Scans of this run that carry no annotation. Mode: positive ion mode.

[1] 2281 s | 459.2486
```
{438.0794, 1}
{352.9619, 4}
{277.8053, 8}
{269.1450, 6}
{191.1230, 9}
{157.0810, 3}
{147.0646, 5}
{135.0779, 18}
{133.0826, 6}
{72.0035, 5}
{59.0610, 28}
{45.0691, 2}
{45.0448, 100}
```

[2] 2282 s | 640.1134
```
{525.8691, 17}
{494.0656, 37}
{493.5947, 1}
{493.0616, 94}
{408.0647, 4}
{389.9735, 4}
{348.9279, 2}
{347.2336, 3}
{347.0013, 2}
{346.0078, 100}
{302.0183, 46}
{228.1785, 20}
{211.1273, 11}
{157.0768, 19}
{148.0952, 1}
{148.0587, 57}
{100.1111, 24}
{59.0599, 51}
```

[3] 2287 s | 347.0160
```
{347.0132, 92}
{304.0321, 32}
{303.0242, 68}
{285.0154, 44}
{259.0343, 61}
{257.0208, 53}
{244.0033, 30}
{243.0801, 22}
{241.0305, 53}
{215.0479, 27}
{213.0272, 26}
{211.0105, 14}
{199.0150, 40}
{198.0404, 13}
{197.0335, 58}
{187.0505, 51}
{187.0102, 16}
{185.0307, 25}
{184.9956, 23}
{169.0384, 29}
{153.9935, 29}
{153.0106, 54}
{130.0279, 21}
{128.0151, 18}
{113.1071, 100}
{113.0879, 13}
{112.0972, 27}
{45.0453, 60}
```

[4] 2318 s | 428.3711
```
{428.3763, 9}
{382.0424, 11}
{361.0229, 3}
{338.0744, 6}
{325.6530, 14}
{324.1841, 14}
{312.0500, 6}
{309.2772, 5}
{271.9565, 2}
{252.1307, 12}
{241.1144, 9}
{225.0472, 3}
{183.1702, 1}
{183.1371, 11}
{173.1337, 14}
{167.0806, 18}
{125.0694, 20}
{45.0687, 4}
{45.0442, 100}
{43.0171, 22}
```

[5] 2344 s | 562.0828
```
{556.6520, 19}
{387.9784, 4}
{347.2675, 2}
{347.0860, 2}
{347.0166, 60}
{346.9242, 3}
{346.0089, 100}
{345.9216, 8}
{303.0265, 26}
{302.1935, 2}
{302.0196, 72}
{296.1808, 3}
{259.0303, 10}
{258.0293, 49}
{217.0797, 59}
{171.0703, 4}
{169.0753, 18}
{156.0804, 3}
{154.0156, 3}
```

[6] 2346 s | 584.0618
```
{549.1349, 4}
{400.2520, 6}
{371.7998, 2}
{371.2260, 63}
{368.9948, 41}
{367.9904, 89}
{330.2126, 12}
{327.2009, 10}
{324.9976, 7}
{324.0029, 100}
{281.9829, 1}
{265.9371, 1}
{264.9917, 27}
{251.9835, 22}
{239.0621, 58}
{236.9707, 3}
{236.0208, 2}
{199.1240, 28}
{198.0866, 8}
{195.1257, 1}
{181.1148, 5}
{169.0862, 12}
{89.0585, 16}
{87.0401, 3}
{45.0453, 4}
```

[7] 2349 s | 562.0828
```
{546.1036, 8}
{545.0919, 2}
{530.9793, 5}
{485.0323, 5}
{347.0154, 25}
{346.9125, 7}
{346.0092, 100}
{304.2112, 7}
{303.0145, 9}
{302.0844, 1}
{302.0206, 50}
{258.0254, 6}
{243.1247, 4}
{235.0762, 9}
{229.9972, 2}
{217.0827, 20}
{197.0339, 3}
{195.1225, 9}
{173.0959, 13}
{121.0503, 3}
{112.0991, 9}
{110.0682, 4}
{102.0564, 10}
{69.9519, 10}
{45.0429, 3}
```

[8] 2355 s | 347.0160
```
{347.0190, 44}
{303.0240, 100}
{285.0171, 16}
{259.0366, 41}
{241.0269, 21}
{215.0458, 46}
{213.0325, 6}
{213.0158, 8}
{200.0160, 10}
{199.0122, 10}
{197.0365, 32}
{187.0512, 56}
{183.9880, 16}
{171.0217, 14}
{169.0398, 14}
{155.0267, 10}
{153.0090, 13}
{141.0027, 15}
{131.0827, 5}
{128.0142, 18}
{113.1070, 58}
{112.0985, 17}
{97.9683, 15}
{83.9529, 11}
{59.0614, 20}
{55.9347, 9}
{45.0443, 43}
{43.0185, 9}
```

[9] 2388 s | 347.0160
```
{347.0154, 23}
{303.0285, 90}
{285.0114, 22}
{263.1564, 24}
{259.0331, 85}
{257.0212, 36}
{215.0460, 100}
{213.0217, 26}
{197.2446, 16}
{197.1166, 42}
{197.0365, 18}
{187.0506, 91}
{158.0098, 17}
{143.0005, 22}
{141.1014, 24}
{141.0083, 22}
{130.0488, 18}
{126.9931, 18}
{123.0793, 34}
{115.1221, 19}
{113.1065, 92}
{112.0958, 26}
{111.0786, 45}
{97.0768, 31}
{89.0586, 20}
{71.0697, 29}
{45.0451, 57}
{45.0349, 17}
```

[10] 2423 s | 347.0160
```
{347.0181, 10}
{303.0249, 41}
{285.0180, 7}
{259.0340, 11}
{257.0155, 8}
{244.0104, 12}
{229.0235, 4}
{227.0095, 12}
{216.0460, 6}
{215.0461, 26}
{213.0308, 10}
{204.9434, 5}
{202.9659, 7}
{200.0139, 11}
{197.0368, 21}
{195.0206, 7}
{187.0527, 40}
{171.0520, 10}
{168.1767, 8}
{155.0150, 9}
{153.0097, 7}
{143.0237, 6}
{136.0623, 100}
{113.1044, 32}
{112.0968, 7}
{97.0276, 18}
{59.0690, 7}
{45.0444, 8}
```

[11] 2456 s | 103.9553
```
{78.0318, 11}
{72.0797, 48}
{60.0815, 43}
{58.0653, 44}
{45.0344, 100}
{44.0494, 4}
```

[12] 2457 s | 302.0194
```
{285.0117, 22}
{267.1460, 7}
{256.2632, 15}
{243.0029, 24}
{240.1023, 19}
{212.0228, 21}
{200.9710, 31}
{200.0234, 15}
{199.0146, 65}
{198.0079, 13}
{187.9992, 13}
{186.0431, 43}
{186.0088, 36}
{172.1355, 8}
{170.9972, 10}
{168.0356, 23}
{167.9944, 8}
{157.9779, 13}
{156.0309, 8}
{127.0043, 20}
{125.9979, 18}
{112.0998, 100}
{111.9735, 13}
{88.0763, 23}
{84.9599, 6}
{70.0647, 67}
{69.0689, 7}
{57.0707, 33}
```

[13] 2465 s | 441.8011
```
{441.8028, 83}
{425.2032, 1}
{397.3018, 9}
{371.2110, 5}
{368.7985, 46}
{367.8034, 100}
{353.3069, 1}
{344.8608, 2}
{322.8046, 10}
{311.2928, 2}
{284.1819, 2}
{279.8167, 8}
{278.8055, 11}
{245.8760, 8}
{237.0562, 2}
{233.8169, 8}
{212.2093, 1}
{212.1602, 18}
{154.0850, 7}
{138.8821, 1}
{121.0597, 3}
{118.0720, 8}
{100.1271, 2}
{100.1067, 12}
{89.0612, 6}
{45.0455, 22}
{43.0181, 11}
```

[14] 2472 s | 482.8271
```
{442.8026, 20}
{442.0290, 2}
{441.8699, 2}
{441.8016, 100}
{440.8625, 1}
{395.2632, 3}
{385.9858, 7}
{384.8951, 8}
{384.8313, 5}
{368.7930, 3}
{367.8009, 19}
{286.8582, 3}
{284.3079, 4}
{284.1838, 4}
{283.1732, 11}
{279.8207, 2}
{268.2597, 3}
{240.2268, 8}
{237.1065, 2}
{187.1422, 11}
{179.1263, 10}
{177.1095, 5}
{133.0871, 27}
{111.0782, 11}
{107.0681, 3}
{93.0708, 6}
{89.0586, 14}
{45.0436, 9}
```

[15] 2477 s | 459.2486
```
{403.1947, 2}
{368.8039, 10}
{367.7962, 10}
{361.0193, 14}
{360.9085, 11}
{345.8559, 3}
{248.2099, 4}
{227.2121, 11}
{185.1536, 14}
{177.0882, 7}
{135.0790, 8}
{119.0842, 26}
{87.0439, 4}
{59.0624, 10}
{45.0453, 100}
```

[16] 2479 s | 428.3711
```
{382.3357, 19}
{354.2165, 7}
{347.2563, 17}
{313.1719, 10}
{265.0978, 15}
{241.2681, 20}
{215.0234, 9}
{190.0875, 25}
{139.1106, 31}
{138.0638, 5}
{59.0599, 100}
```

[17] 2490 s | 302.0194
```
{256.2655, 6}
{239.1326, 2}
{228.0032, 6}
{214.0431, 9}
{213.0197, 14}
{200.9746, 5}
{199.0170, 23}
{198.0053, 7}
{186.0458, 2}
{186.0087, 8}
{183.9907, 7}
{169.1649, 3}
{168.0329, 28}
{156.9815, 15}
{154.0166, 4}
{141.0227, 5}
{140.0020, 7}
{137.9860, 4}
{132.0667, 5}
{125.9919, 4}
{113.1047, 8}
{112.0999, 100}
{102.0904, 12}
{97.0729, 4}
{91.0623, 2}
{70.0639, 9}
{56.9352, 6}
{51.9377, 3}
```

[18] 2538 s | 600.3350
```
{600.3343, 100}
{597.0012, 1}
{583.3032, 4}
{582.3167, 7}
{577.7530, 4}
{556.3848, 3}
{502.9571, 1}
{479.9768, 2}
{454.2335, 6}
{431.2518, 3}
{427.4435, 1}
{426.2224, 3}
{415.2517, 3}
{368.9955, 4}
{327.2001, 3}
{326.1693, 16}
{275.1711, 2}
{258.1449, 1}
{227.0996, 8}
{221.1336, 6}
{209.0952, 1}
{208.0732, 2}
{123.1132, 3}
{108.0431, 6}
{101.0705, 11}
{89.0605, 8}
{59.0591, 6}
{45.0442, 13}
```

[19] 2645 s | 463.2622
```
{363.2869, 25}
{329.2327, 4}
{329.1550, 100}
{169.0835, 10}
{157.0900, 10}
{141.0887, 52}
{133.0996, 19}
{60.0648, 11}
{45.0746, 2}
{45.0447, 67}
```

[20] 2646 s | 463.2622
```
{463.2646, 29}
{445.8256, 24}
{429.3008, 10}
{375.3318, 41}
{373.9637, 41}
{278.0106, 5}
{261.1949, 16}
{197.1485, 74}
{181.1190, 57}
{95.0470, 20}
{74.0958, 53}
{45.0454, 100}
```

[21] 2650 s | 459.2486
```
{441.7991, 14}
{370.9150, 2}
{361.2937, 1}
{361.0201, 11}
{327.1707, 14}
{249.1244, 9}
{243.0107, 2}
{214.1387, 10}
{156.0776, 4}
{135.0792, 8}
{123.0406, 6}
{119.0839, 9}
{118.1181, 1}
{118.0867, 12}
{110.0691, 5}
{81.0297, 6}
{59.0610, 13}
{45.0450, 100}
```

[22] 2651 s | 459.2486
```
{442.7918, 3}
{442.1626, 2}
{415.2146, 3}
{399.7307, 1}
{361.0273, 6}
{253.1370, 7}
{207.9753, 6}
{195.0978, 11}
{177.1089, 10}
{152.0807, 13}
{135.0782, 7}
{119.0850, 18}
{110.0680, 4}
{71.0835, 8}
{59.0624, 19}
{45.0455, 100}
```

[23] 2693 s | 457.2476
```
{415.7901, 15}
{413.8198, 38}
{398.1398, 5}
{398.0989, 31}
{368.9706, 31}
{361.0097, 34}
{350.3037, 94}
{345.9869, 14}
{310.1190, 100}
{270.2373, 52}
{267.2259, 10}
{267.0349, 3}
{251.0375, 31}
{235.1589, 8}
{209.1521, 30}
{139.0337, 18}
{137.0973, 54}
{135.1161, 9}
{133.0871, 3}
{45.0450, 43}
```

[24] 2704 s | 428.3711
```
{408.0213, 4}
{367.2464, 6}
{361.0181, 8}
{228.1892, 5}
{209.1698, 22}
{169.1327, 1}
{169.0836, 25}
{89.0630, 4}
{88.0753, 7}
{59.0596, 85}
{45.0450, 100}
```

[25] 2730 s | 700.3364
```
{700.3377, 100}
{614.9504, 3}
{600.9069, 1}
{550.0231, 1}
{537.2547, 2}
{527.1604, 1}
{485.1280, 1}
{453.9698, 1}
{420.9901, 2}
{367.8822, 4}
{325.1505, 2}
{320.0753, 2}
{311.1391, 9}
{302.1463, 11}
{277.1471, 2}
{179.1051, 5}
{153.1623, 3}
{71.0475, 2}
{59.0601, 8}
```

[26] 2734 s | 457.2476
```
{413.8001, 4}
{389.9756, 38}
{297.1247, 3}
{145.1557, 3}
{145.1026, 69}
{123.0827, 42}
{89.0564, 31}
{59.0596, 29}
{57.0705, 40}
{45.0435, 100}
```

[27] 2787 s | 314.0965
```
{314.0924, 100}
{283.9543, 1}
{257.0700, 7}
{256.0907, 22}
{255.8673, 2}
{254.1395, 4}
{249.0452, 6}
{238.0779, 4}
{225.0890, 1}
{224.1007, 14}
{210.8758, 7}
{199.8920, 7}
{191.0935, 2}
{182.1035, 1}
{182.0631, 11}
{182.0383, 3}
{181.0505, 4}
{175.8394, 3}
{168.0233, 5}
{163.0785, 1}
{155.0382, 4}
{138.0843, 1}
{138.0498, 13}
{137.1045, 7}
{136.0612, 6}
{136.0365, 4}
{95.0201, 2}
{43.0178, 7}
```

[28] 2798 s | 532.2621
```
{532.2618, 100}
{497.2275, 4}
{458.2112, 1}
{442.1844, 2}
{397.9837, 2}
{358.1498, 4}
{317.1243, 1}
{314.2168, 5}
{273.1357, 2}
{272.1331, 14}
{267.8618, 1}
{256.1055, 1}
{255.1080, 4}
{244.1120, 1}
{207.0647, 1}
{196.0697, 1}
{151.0941, 4}
{147.1069, 1}
{133.0599, 3}
{132.0793, 4}
{130.0841, 1}
{123.0786, 2}
{87.0538, 2}
{85.0397, 3}
{72.1067, 1}
{72.0797, 7}
```

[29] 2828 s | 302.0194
```
{284.3012, 29}
{258.0196, 14}
{256.2554, 4}
{239.0388, 27}
{229.9877, 9}
{212.0197, 27}
{199.0168, 60}
{187.9989, 24}
{168.0337, 6}
{158.9957, 6}
{156.9806, 45}
{155.9946, 28}
{155.0220, 10}
{120.0896, 7}
{113.0294, 2}
{112.9898, 48}
{112.0985, 100}
{111.9826, 20}
{111.0741, 11}
{102.0888, 16}
{98.9765, 5}
{97.0700, 19}
{88.0746, 40}
{70.0658, 28}
{57.0334, 21}
{45.0690, 2}
{45.0448, 37}
{43.0191, 4}
```

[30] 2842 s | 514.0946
```
{514.0942, 25}
{489.2483, 2}
{374.1504, 4}
{371.2227, 6}
{368.9981, 21}
{368.3612, 2}
{368.0485, 1}
{367.9910, 54}
{367.9353, 8}
{325.1000, 2}
{325.0058, 1}
{324.0005, 57}
{323.9536, 8}
{265.9881, 1}
{256.2571, 11}
{251.9843, 2}
{245.1411, 10}
{239.1536, 4}
{147.1734, 2}
{147.1131, 100}
{130.0853, 41}
{101.1145, 8}
{100.1036, 6}
{89.0604, 9}
{84.0777, 13}
{67.0549, 12}
```

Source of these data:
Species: Homo sapiens
MS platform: 6545 Q-TOF LC/MS
Sample: dose: 10 uL injection
Project: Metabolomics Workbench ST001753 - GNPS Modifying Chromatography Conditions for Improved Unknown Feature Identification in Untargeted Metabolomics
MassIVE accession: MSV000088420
